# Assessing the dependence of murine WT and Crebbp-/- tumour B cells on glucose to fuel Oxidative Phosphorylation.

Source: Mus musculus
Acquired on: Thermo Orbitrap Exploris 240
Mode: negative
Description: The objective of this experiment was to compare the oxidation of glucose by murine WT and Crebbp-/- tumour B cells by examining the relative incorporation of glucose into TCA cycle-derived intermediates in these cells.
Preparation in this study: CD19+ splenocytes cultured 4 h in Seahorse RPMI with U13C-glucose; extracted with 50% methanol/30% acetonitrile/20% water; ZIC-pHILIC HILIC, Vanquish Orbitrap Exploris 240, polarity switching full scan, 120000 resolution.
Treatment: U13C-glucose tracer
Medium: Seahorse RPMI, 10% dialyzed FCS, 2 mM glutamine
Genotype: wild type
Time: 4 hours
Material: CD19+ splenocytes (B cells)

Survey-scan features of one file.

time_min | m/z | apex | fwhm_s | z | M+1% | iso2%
15.52 | 754.666 | 4.0e4 | 8 | - | - | -
15.52 | 202.940 | 3.2e4 | 8 | - | - | -
15.53 | 382.818 | 5.4e5 | 19 | - | - | -
15.53 | 708.640 | 1.0e5 | 8 | - | - | -
15.53 | 830.579 | 8.5e4 | 13 | - | - | -
15.53 | 670.685 | 7.9e4 | 8 | - | - | -
15.53 | 626.695 | 7.8e4 | 8 | - | - | -
15.53 | 588.700 | 7.2e4 | 14 | - | - | -
15.53 | 184.929 | 6.8e4 | 11 | - | - | -
15.53 | 808.597 | 6.0e4 | 13 | - | - | -
15.53 | 526.764 | 5.8e4 | 13 | - | - | -
15.53 | 792.622 | 5.5e4 | 5 | - | - | -
15.53 | 395.807 | 4.5e4 | 8 | - | - | -
15.53 | 179.056 | 3.6e4 | 8 | - | - | -
15.53 | 537.755 | 3.3e4 | 12 | - | - | -
15.53 | 488.808 | 3.3e4 | 15 | - | - | -
15.55 | 464.764 | 5.4e5 | 17 | 1 | 8 | 32
15.55 | 200.942 | 3.0e5 | 14 | - | - | -
15.55 | 586.702 | 1.9e5 | 15 | - | - | -
15.55 | 384.816 | 1.1e5 | 20 | - | - | -
15.55 | 119.002 | 9.3e4 | 11 | - | - | -
15.55 | 686.659 | 8.9e4 | 13 | - | - | -
15.55 | 404.826 | 8.9e4 | 15 | - | - | -
15.55 | 846.552 | 7.3e4 | 12 | - | - | -
15.55 | 832.577 | 5.1e4 | 8 | - | - | -
15.55 | 710.638 | 4.8e4 | 13 | - | - | -
15.55 | 614.698 | 4.3e4 | 9 | - | - | -
15.55 | 848.551 | 4.3e4 | 12 | - | - | -
15.55 | 688.657 | 4.3e4 | 14 | - | - | -
15.55 | 770.640 | 3.9e4 | 12 | - | - | -
15.55 | 615.697 | 3.6e4 | 11 | - | - | -
15.55 | 810.594 | 3.5e4 | 4 | - | - | -
15.55 | 628.691 | 3.5e4 | 17 | - | - | -
15.55 | 254.863 | 3.4e4 | 25 | - | - | -
15.56 | 398.792 | 4.6e5 | 15 | - | - | -
15.56 | 222.885 | 3.7e5 | 12 | - | - | -
15.56 | 320.844 | 2.5e5 | 13 | - | - | -
15.56 | 520.730 | 1.5e5 | 14 | - | - | -
15.56 | 200.903 | 1.1e5 | 9 | - | - | -
15.56 | 141.974 | 1.0e5 | 13 | - | - | -
15.56 | 724.614 | 9.5e4 | 11 | - | - | -
15.56 | 172.926 | 6.8e4 | 9 | - | - | -
15.56 | 864.525 | 5.0e4 | 7 | - | - | -
15.56 | 748.658 | 4.8e4 | 12 | - | - | -
15.56 | 545.742 | 4.8e4 | 10 | - | - | -
15.56 | 595.720 | 4.7e4 | 8 | - | - | -
15.56 | 86.985 | 4.7e4 | 13 | - | - | -
15.56 | 298.862 | 4.7e4 | 9 | - | - | -
15.56 | 562.716 | 4.6e4 | 8 | - | - | -
15.56 | 495.764 | 4.5e4 | 12 | - | - | -
15.56 | 666.675 | 4.3e4 | 9 | - | - | -
15.56 | 546.741 | 4.1e4 | 9 | - | - | -
15.56 | 503.751 | 3.8e4 | 11 | - | - | -
15.56 | 525.733 | 3.6e4 | 5 | - | - | -
15.56 | 473.750 | 3.6e4 | 10 | - | - | -
15.56 | 645.698 | 3.6e4 | 8 | - | - | -
15.56 | 648.670 | 3.6e4 | 11 | - | - | -
15.56 | 196.906 | 3.6e4 | 13 | - | - | -
15.56 | 826.569 | 3.5e4 | 7 | - | - | -
15.56 | 687.689 | 3.3e4 | 6 | - | - | -
15.56 | 598.724 | 3.3e4 | 6 | - | - | -
15.56 | 656.689 | 3.3e4 | 8 | - | - | -
15.58 | 198.905 | 6.8e5 | 10 | - | - | -
15.58 | 154.915 | 6.0e5 | 9 | - | - | -
15.58 | 194.908 | 2.2e5 | 11 | - | - | -
15.58 | 564.720 | 1.9e5 | 14 | - | - | -
15.58 | 442.782 | 1.5e5 | 13 | - | - | -
15.58 | 420.800 | 1.5e5 | 12 | - | - | -
15.58 | 216.916 | 1.2e5 | 9 | - | - | -
15.58 | 156.914 | 9.5e4 | 10 | - | - | -
15.58 | 436.774 | 9.1e4 | 9 | - | - | -
15.58 | 702.633 | 8.0e4 | 11 | - | - | -
15.58 | 582.692 | 7.2e4 | 10 | - | - | -
15.58 | 566.718 | 6.6e4 | 13 | - | - | -
15.58 | 154.041 | 6.3e4 | 77 | - | - | -
15.58 | 322.842 | 6.2e4 | 10 | - | - | -
15.58 | 520.756 | 6.0e4 | 11 | - | - | -
15.58 | 504.782 | 5.6e4 | 12 | - | - | -
15.58 | 604.674 | 5.4e4 | 12 | - | - | -
15.58 | 260.906 | 5.2e4 | 11 | - | - | -
15.58 | 786.614 | 4.6e4 | 9 | - | - | -
15.58 | 704.631 | 4.5e4 | 9 | - | - | -
15.58 | 444.780 | 4.5e4 | 13 | - | - | -
15.58 | 718.607 | 4.3e4 | 8 | - | - | -
15.58 | 620.648 | 4.2e4 | 9 | - | - | -
15.58 | 726.612 | 4.2e4 | 10 | - | - | -
15.58 | 612.693 | 3.8e4 | 5 | - | - | -
15.58 | 620.713 | 3.6e4 | 8 | - | - | -
15.58 | 653.685 | 3.6e4 | 6 | - | - | -
15.58 | 644.666 | 3.5e4 | 10 | - | - | -
15.60 | 358.799 | 5.9e5 | 12 | 1 | 4 | 31
15.60 | 480.738 | 4.1e5 | 12 | - | - | -
15.60 | 292.828 | 2.9e5 | 10 | - | - | -
15.60 | 336.817 | 2.3e5 | 10 | - | - | -
15.60 | 496.712 | 2.0e5 | 9 | - | - | -
15.60 | 580.694 | 1.7e5 | 10 | - | - | -
15.60 | 374.773 | 1.6e5 | 9 | - | - | -
15.60 | 458.756 | 1.4e5 | 11 | - | - | -
15.60 | 400.790 | 1.4e5 | 15 | - | - | -
15.60 | 74.968 | 1.4e5 | 12 | - | - | -
15.60 | 294.826 | 8.9e4 | 8 | - | - | -
15.60 | 416.764 | 8.8e4 | 9 | - | - | -
15.60 | 536.704 | 8.8e4 | 11 | - | - | -
15.60 | 338.815 | 8.0e4 | 9 | - | - | -
15.60 | 596.668 | 7.7e4 | 8 | - | - | -
15.60 | 642.694 | 7.4e4 | 10 | - | - | -
15.60 | 680.651 | 7.2e4 | 8 | - | - | -
15.60 | 130.975 | 7.2e4 | 12 | - | - | -
15.60 | 862.526 | 6.3e4 | 9 | - | - | -
15.60 | 430.740 | 5.7e4 | 8 | - | - | -
15.60 | 824.571 | 5.5e4 | 9 | - | - | -
15.60 | 460.754 | 5.5e4 | 9 | - | - | -
15.60 | 474.730 | 5.4e4 | 8 | - | - | -
15.60 | 522.728 | 5.2e4 | 13 | - | - | -
15.60 | 740.588 | 5.2e4 | 8 | - | - | -
15.60 | 472.751 | 5.0e4 | 10 | - | - | -
15.60 | 764.632 | 4.4e4 | 8 | 1 | 52 | 52
15.60 | 682.649 | 4.2e4 | 8 | - | - | -
15.60 | 623.684 | 3.9e4 | 8 | - | - | -
15.60 | 603.707 | 3.9e4 | 8 | - | - | -
15.60 | 422.798 | 3.9e4 | 12 | - | - | -
15.60 | 536.730 | 3.8e4 | 8 | - | - | -
15.60 | 554.729 | 3.7e4 | 9 | - | - | -
15.60 | 110.001 | 3.7e4 | 10 | - | - | -
15.60 | 707.666 | 3.5e4 | 9 | - | - | -
15.60 | 512.685 | 3.5e4 | 7 | - | - | -
15.60 | 604.739 | 3.3e4 | 9 | - | - | -
15.61 | 414.766 | 2.5e5 | 11 | - | - | -
15.61 | 602.676 | 1.5e5 | 12 | - | - | -
15.61 | 482.736 | 1.4e5 | 12 | - | - | -
15.61 | 664.677 | 9.7e4 | 11 | 1 | 26 | -
15.61 | 618.650 | 8.8e4 | 10 | - | - | -
15.61 | 498.709 | 7.7e4 | 10 | - | - | -
15.61 | 558.712 | 6.2e4 | 9 | - | - | -
15.61 | 553.729 | 5.6e4 | 9 | - | - | -
15.61 | 376.771 | 5.4e4 | 9 | - | - | -
15.61 | 642.669 | 5.3e4 | 12 | - | - | -
15.61 | 658.669 | 4.7e4 | 9 | - | - | -
15.61 | 611.694 | 4.1e4 | 5 | - | - | -
15.61 | 438.772 | 3.8e4 | 8 | - | - | -
15.61 | 604.705 | 3.8e4 | 9 | - | - | -
15.61 | 544.736 | 3.7e4 | 9 | - | - | -
15.61 | 360.836 | 3.7e4 | 12 | - | - | -
15.61 | 606.711 | 3.4e4 | 11 | - | - | -
15.61 | 878.500 | 3.4e4 | 8 | - | - | -
15.63 | 542.738 | 8.5e4 | 11 | - | - | -
15.63 | 802.588 | 4.7e4 | 10 | - | - | -
15.63 | 840.545 | 4.1e4 | 8 | - | - | -
15.63 | 644.693 | 3.3e4 | 8 | - | - | -
15.63 | 598.666 | 3.2e4 | 8 | - | - | -
15.64 | 172.917 | 6.4e4 | 38 | - | - | -
15.64 | 115.004 | 5.3e4 | 22 | - | - | -
15.64 | 561.716 | 4.3e4 | 8 | - | - | -
15.66 | 626.720 | 5.5e4 | 14 | - | - | -
15.72 | 440.803 | 6.3e4 | 10 | 1 | 34 | -
15.74 | 660.719 | 3.7e4 | 11 | - | - | -
15.74 | 457.789 | 3.3e4 | 7 | - | - | -
15.76 | 554.754 | 1.1e5 | 12 | - | - | -
15.76 | 387.820 | 4.3e4 | 7 | - | - | -
15.76 | 298.877 | 4.2e4 | 20 | - | - | -
15.76 | 484.766 | 3.4e4 | 10 | - | - | -
15.77 | 432.816 | 3.0e5 | 13 | - | - | -
15.77 | 115.004 | 5.7e4 | 19 | - | - | -
15.79 | 426.799 | 5.3e4 | 18 | - | - | -
15.79 | 360.827 | 4.8e4 | 23 | - | - | -
15.79 | 296.856 | 4.0e4 | 20 | - | - | -
15.79 | 594.747 | 3.8e4 | 12 | - | - | -
15.79 | 516.799 | 3.7e4 | 11 | - | - | -
15.79 | 466.791 | 3.5e4 | 18 | - | - | -
15.80 | 94.993 | 3.3e5 | 31 | - | - | -
15.80 | 162.960 | 2.7e5 | 5 | - | - | -
15.80 | 216.931 | 4.0e4 | 25 | - | - | -
15.80 | 409.931 | 3.7e4 | 20 | - | - | -
15.80 | 364.849 | 3.5e4 | 18 | - | - | -
15.80 | 256.864 | 3.3e4 | 21 | - | - | -
15.82 | 402.820 | 3.8e4 | 12 | - | - | -
15.84 | 194.906 | 6.7e5 | 4 | - | - | -
15.84 | 310.878 | 5.3e5 | 18 | 1 | 3 | 7
15.84 | 228.932 | 5.1e5 | 37 | - | - | -
15.84 | 350.870 | 3.7e5 | 14 | - | - | -
15.84 | 416.842 | 3.3e5 | 9 | - | - | -
15.84 | 334.896 | 2.2e5 | 9 | - | - | -
15.84 | 294.904 | 1.7e5 | 35 | - | - | -
15.84 | 400.868 | 1.4e5 | 4 | - | - | -
15.84 | 472.808 | 1.3e5 | 13 | - | - | -
15.84 | 456.834 | 1.3e5 | 8 | - | - | -
15.84 | 195.906 | 1.1e5 | 4 | - | - | -
15.84 | 268.924 | 9.9e4 | 34 | - | - | -
15.84 | 538.780 | 9.3e4 | 10 | - | - | -
15.84 | 522.806 | 8.4e4 | 5 | - | - | -
15.84 | 424.828 | 6.0e4 | 9 | - | - | -
15.84 | 363.859 | 5.7e4 | 4 | - | - | -
15.84 | 312.914 | 5.3e4 | 21 | - | - | -
15.84 | 410.825 | 4.8e4 | 22 | - | - | -
15.84 | 440.860 | 4.8e4 | 4 | - | - | -
15.84 | 434.813 | 4.8e4 | 12 | - | - | -
15.84 | 644.745 | 4.5e4 | 8 | - | - | -
15.84 | 284.898 | 3.7e4 | 16 | - | - | -
15.84 | 578.773 | 3.5e4 | 9 | - | - | -
15.85 | 282.903 | 5.6e4 | 19 | - | - | -
15.85 | 280.882 | 4.9e4 | 25 | - | - | -
15.85 | 362.828 | 3.9e4 | 18 | - | - | -
15.85 | 196.932 | 3.5e4 | 28 | - | - | -
15.87 | 94.993 | 3.6e5 | 4 | - | - | -
15.87 | 238.889 | 8.2e4 | 31 | - | - | -
15.87 | 240.890 | 6.7e4 | 25 | - | - | -
15.89 | 327.985 | 6.7e4 | 31 | - | - | -
15.89 | 344.853 | 6.6e4 | 30 | - | - | -
15.90 | 262.904 | 4.3e4 | 31 | - | - | -
15.92 | 80.965 | 7.1e5 | 7 | - | - | -
15.92 | 174.918 | 3.7e4 | 31 | - | - | -
15.94 | 450.817 | 3.4e4 | 29 | - | - | -
15.98 | 162.960 | 3.3e5 | 13 | - | - | -
15.98 | 188.939 | 2.3e5 | 50 | - | - | -
15.98 | 117.929 | 9.9e4 | 4 | - | - | -
15.98 | 393.957 | 6.2e4 | 23 | - | - | -
15.98 | 206.950 | 5.2e4 | 49 | - | - | -
16.00 | 287.993 | 3.9e4 | 31 | - | - | -
16.02 | 278.881 | 6.8e4 | 31 | - | - | -
16.02 | 103.999 | 3.9e4 | 212 | - | - | -
16.08 | 266.929 | 4.9e4 | 51 | - | - | -
16.10 | 200.957 | 6.2e4 | 104 | - | - | -
16.12 | 134.986 | 4.0e4 | 192 | - | - | -
16.13 | 80.965 | 7.1e5 | 16 | - | - | -
16.15 | 195.906 | 2.5e5 | 4 | - | - | -
16.15 | 272.883 | 1.0e5 | 5 | - | - | -
16.15 | 117.929 | 9.1e4 | 4 | - | - | -
16.15 | 224.916 | 7.6e4 | 75 | - | - | -
16.15 | 264.908 | 5.0e4 | 55 | - | - | -
16.15 | 115.004 | 4.6e4 | 27 | - | - | -
16.15 | 394.851 | 3.9e4 | 37 | - | - | -
16.17 | 81.046 | 3.7e5 | 14 | - | - | -
16.17 | 456.834 | 3.5e4 | 7 | - | - | -
16.18 | 78.959 | 6.7e4 | 216 | - | - | -
16.22 | 328.879 | 7.9e4 | 70 | - | - | -
16.22 | 234.945 | 5.8e4 | 128 | - | - | -
16.23 | 94.993 | 4.0e5 | 19 | - | - | -
16.23 | 165.058 | 7.2e4 | 16 | - | - | -
16.23 | 377.983 | 5.5e4 | 89 | - | - | -
16.25 | 158.944 | 5.8e4 | 117 | - | - | -
16.28 | 96.960 | 3.2e4 | 223 | - | - | -
16.31 | 94.993 | 4.2e5 | 4 | - | - | -
16.35 | 258.891 | 3.5e4 | 114 | - | - | -
16.36 | 246.930 | 6.6e4 | 134 | - | - | -
16.41 | 81.046 | 3.6e5 | 34 | - | - | -
16.41 | 162.960 | 2.2e5 | 19 | - | - | -
16.43 | 195.906 | 1.6e5 | 4 | - | - | -
16.43 | 117.929 | 7.9e4 | 4 | - | - | -
16.43 | 272.883 | 6.7e4 | 4 | - | - | -
16.43 | 192.911 | 5.6e4 | 7 | - | - | -
16.45 | 80.965 | 7.1e5 | 13 | - | - | -
16.45 | 118.952 | 3.8e4 | 121 | - | - | -
16.46 | 262.907 | 1.2e5 | 149 | - | - | -
16.46 | 294.912 | 6.0e4 | 154 | - | - | -
16.50 | 129.019 | 5.1e4 | 210 | - | - | -
16.58 | 94.993 | 4.3e5 | 17 | - | - | -
16.58 | 165.058 | 6.8e4 | 58 | - | - | -
16.59 | 180.958 | 9.2e4 | 203 | 1 | 18 | 18
16.63 | 376.860 | 3.6e4 | 115 | - | - | -
16.68 | 169.098 | 3.9e5 | 64 | - | - | -
16.68 | 222.915 | 1.6e5 | 205 | - | - | -
16.68 | 196.936 | 5.4e4 | 198 | - | - | -
16.69 | 96.970 | 4.2e5 | 117 | - | - | -
16.71 | 354.878 | 5.1e4 | 198 | - | - | -
16.76 | 195.906 | 1.7e5 | 4 | - | - | -
16.76 | 117.929 | 1.7e5 | 4 | - | - | -
16.76 | 272.883 | 7.7e4 | 6 | - | - | -
16.76 | 192.911 | 6.1e4 | 5 | - | - | -
16.76 | 115.004 | 5.1e4 | 136 | - | - | -
16.76 | 118.918 | 4.0e4 | 4 | - | - | -
16.81 | 194.952 | 1.2e5 | 187 | - | - | -
16.82 | 94.993 | 4.3e5 | 18 | - | - | -
16.96 | 94.993 | 4.2e5 | 6 | - | - | -
17.06 | 272.883 | 4.6e4 | 4 | - | - | -
17.11 | 162.960 | 1.4e5 | 20 | - | - | -
17.14 | 94.993 | 4.2e5 | 15 | - | - | -
17.17 | 192.920 | 4.3e4 | 173 | - | - | -
17.21 | 90.971 | 3.3e5 | 92 | - | - | -
17.22 | 154.960 | 6.1e4 | 173 | - | - | -
17.22 | 166.057 | 3.9e4 | 4 | - | - | -
17.31 | 254.919 | 1.4e5 | 196 | - | - | -
17.32 | 172.970 | 1.4e5 | 191 | - | - | -
17.36 | 91.022 | 5.5e5 | 33 | - | - | -
17.39 | 191.020 | 6.8e4 | 188 | - | - | -
17.46 | 73.030 | 4.0e5 | 33 | - | - | -
17.51 | 165.058 | 6.0e4 | 9 | - | - | -
17.52 | 195.906 | 1.1e5 | 5 | - | - | -
17.52 | 272.883 | 5.0e4 | 7 | - | - | -
17.52 | 192.911 | 3.3e4 | 6 | - | - | -
17.54 | 194.906 | 6.5e5 | 5 | - | - | -
17.59 | 94.993 | 4.2e5 | 13 | - | - | -
17.60 | 162.960 | 1.1e5 | 9 | - | - | -
17.62 | 90.971 | 3.5e5 | 26 | - | - | -
17.64 | 117.929 | 1.2e5 | 4 | - | - | -
17.72 | 169.098 | 4.5e5 | 67 | - | - | -
17.75 | 94.993 | 4.1e5 | 6 | - | - | -
17.75 | 162.960 | 1.0e5 | 12 | - | - | -
17.77 | 91.022 | 5.2e5 | 19 | - | - | -
17.77 | 332.896 | 3.7e4 | 193 | - | - | -
17.88 | 94.993 | 4.4e5 | 17 | - | - | -
17.92 | 162.960 | 9.8e4 | 13 | - | - | -
17.95 | 117.929 | 4.4e4 | 6 | - | - | -
17.98 | 250.948 | 2.0e5 | 194 | - | - | -
18.00 | 169.098 | 5.0e5 | 32 | - | - | -
18.02 | 165.058 | 6.7e4 | 32 | - | - | -
18.03 | 194.906 | 5.5e5 | 4 | - | - | -
18.03 | 195.906 | 8.9e4 | 4 | - | - | -
18.03 | 272.883 | 3.6e4 | 13 | - | - | -
18.10 | 217.066 | 4.5e4 | 177 | - | - | -
18.10 | 123.946 | 3.5e4 | 9 | - | - | -
18.13 | 106.041 | 4.6e4 | 4 | - | - | -
18.15 | 162.960 | 9.9e4 | 10 | - | - | -
18.20 | 90.971 | 3.8e5 | 32 | - | - | -
18.22 | 580.258 | 1.1e5 | 204 | - | - | -
18.23 | 328.925 | 1.5e5 | 193 | - | - | -
18.25 | 74.025 | 1.3e5 | 243 | - | - | -
18.27 | 91.022 | 4.8e5 | 34 | - | - | -
18.27 | 94.993 | 4.3e5 | 17 | - | - | -
18.38 | 165.058 | 6.1e4 | 42 | - | - | -
18.48 | 94.993 | 4.2e5 | 28 | - | - | -
18.50 | 96.970 | 3.6e5 | 64 | - | - | -
18.53 | 162.960 | 8.4e4 | 23 | - | - | -
18.55 | 288.070 | 3.2e4 | 152 | - | - | -
18.66 | 168.961 | 4.3e4 | 170 | - | - | -
18.73 | 73.030 | 3.8e5 | 18 | - | - | -
18.83 | 90.971 | 3.8e5 | 37 | - | - | -
18.86 | 162.960 | 8.5e4 | 6 | - | - | -
18.88 | 94.993 | 4.0e5 | 9 | - | - | -
18.91 | 169.098 | 6.4e5 | 37 | - | - | -
18.91 | 91.022 | 5.3e5 | 37 | - | - | -
18.91 | 114.952 | 3.8e4 | 93 | - | - | -
18.93 | 162.960 | 7.6e4 | 7 | - | - | -
18.93 | 118.051 | 3.4e4 | 241 | - | - | -
19.00 | 74.994 | 1.1e5 | 192 | - | - | -
19.01 | 90.971 | 3.8e5 | 15 | - | - | -
19.01 | 156.943 | 1.5e5 | 204 | - | - | -
19.03 | 268.071 | 7.1e4 | 109 | - | - | -
19.04 | 73.030 | 4.0e5 | 7 | - | - | -
19.04 | 240.022 | 5.9e4 | 135 | - | - | -
19.04 | 140.966 | 4.6e4 | 196 | - | - | -
19.04 | 188.954 | 4.0e4 | 167 | - | - | -
19.04 | 256.891 | 3.3e4 | 111 | - | - | -
19.06 | 172.958 | 6.9e5 | 5 | - | - | -
19.06 | 266.038 | 4.5e4 | 120 | - | - | -
19.08 | 371.966 | 4.2e4 | 43 | - | - | -
19.08 | 166.057 | 3.9e4 | 5 | - | - | -
19.09 | 411.958 | 4.0e4 | 22 | - | - | -
19.13 | 110.072 | 3.8e4 | 75 | - | - | -
19.13 | 130.061 | 3.7e4 | 246 | - | - | -
19.13 | 330.009 | 3.2e4 | 27 | - | - | -
19.14 | 91.022 | 5.2e5 | 11 | - | - | -
19.16 | 195.906 | 2.1e5 | 4 | - | - | -
19.16 | 117.929 | 1.5e5 | 4 | - | - | -
19.16 | 114.934 | 5.1e4 | 6 | - | - | -
19.17 | 305.994 | 7.1e4 | 160 | - | - | -
19.17 | 264.037 | 4.0e4 | 133 | - | - | -
19.19 | 149.108 | 5.1e5 | 9 | - | - | -
19.21 | 140.025 | 6.2e5 | 20 | - | - | -
19.21 | 473.283 | 1.2e5 | 19 | 1 | 31 | -
19.21 | 190.016 | 7.0e4 | 20 | - | - | -
19.21 | 355.187 | 3.8e4 | 13 | - | - | -
19.22 | 165.021 | 2.3e5 | 20 | - | - | -
19.22 | 292.192 | 7.4e4 | 19 | 1 | 24 | -
19.22 | 155.044 | 6.2e4 | 15 | - | - | -
19.22 | 90.010 | 4.9e4 | 13 | - | - | -
19.22 | 281.151 | 4.4e4 | 19 | - | - | -
19.22 | 172.993 | 3.7e4 | 28 | - | - | -
19.24 | 91.022 | 5.2e5 | 8 | - | - | -
19.24 | 286.014 | 4.7e4 | 23 | - | - | -
19.24 | 294.904 | 4.1e4 | 26 | - | - | -
19.25 | 308.057 | 6.8e4 | 27 | - | - | -
19.25 | 204.913 | 5.8e4 | 36 | - | - | -
19.25 | 141.029 | 5.7e4 | 10 | - | - | -
19.25 | 111.000 | 5.2e4 | 16 | - | - | -
19.25 | 141.021 | 4.1e4 | 12 | - | - | -
19.25 | 334.896 | 3.3e4 | 21 | - | - | -
19.27 | 235.121 | 2.8e5 | 19 | 1 | 18 | -
19.27 | 312.011 | 2.0e5 | 39 | - | - | -
19.27 | 221.155 | 2.0e5 | 18 | - | - | -
19.27 | 162.960 | 1.7e5 | 24 | - | - | -
19.27 | 106.041 | 1.6e5 | 4 | - | - | -
19.27 | 272.019 | 1.5e5 | 45 | - | - | -
19.27 | 406.902 | 1.0e5 | 162 | - | - | -
19.27 | 174.955 | 9.9e4 | 25 | - | - | -
19.27 | 188.939 | 9.1e4 | 40 | - | - | -
19.27 | 377.983 | 8.3e4 | 26 | - | - | -
19.27 | 314.886 | 6.9e4 | 196 | - | - | -
19.27 | 226.181 | 5.5e4 | 18 | - | - | -
19.27 | 244.906 | 4.4e4 | 24 | - | - | -
19.27 | 414.845 | 3.5e4 | 24 | - | - | -
19.27 | 136.052 | 3.5e4 | 14 | - | - | -
19.27 | 167.054 | 3.4e4 | 15 | - | - | -
19.28 | 205.160 | 4.1e5 | 20 | 1 | 17 | -
19.28 | 189.132 | 1.6e5 | 16 | - | - | -
19.28 | 361.260 | 8.1e4 | 11 | 1 | 21 | -
19.28 | 336.327 | 6.0e4 | 14 | - | - | -
19.28 | 392.863 | 4.1e4 | 19 | - | - | -
19.28 | 307.995 | 3.4e4 | 22 | - | - | -
19.28 | 160.077 | 3.3e4 | 14 | - | - | -
19.30 | 272.883 | 1.2e5 | 7 | - | - | -
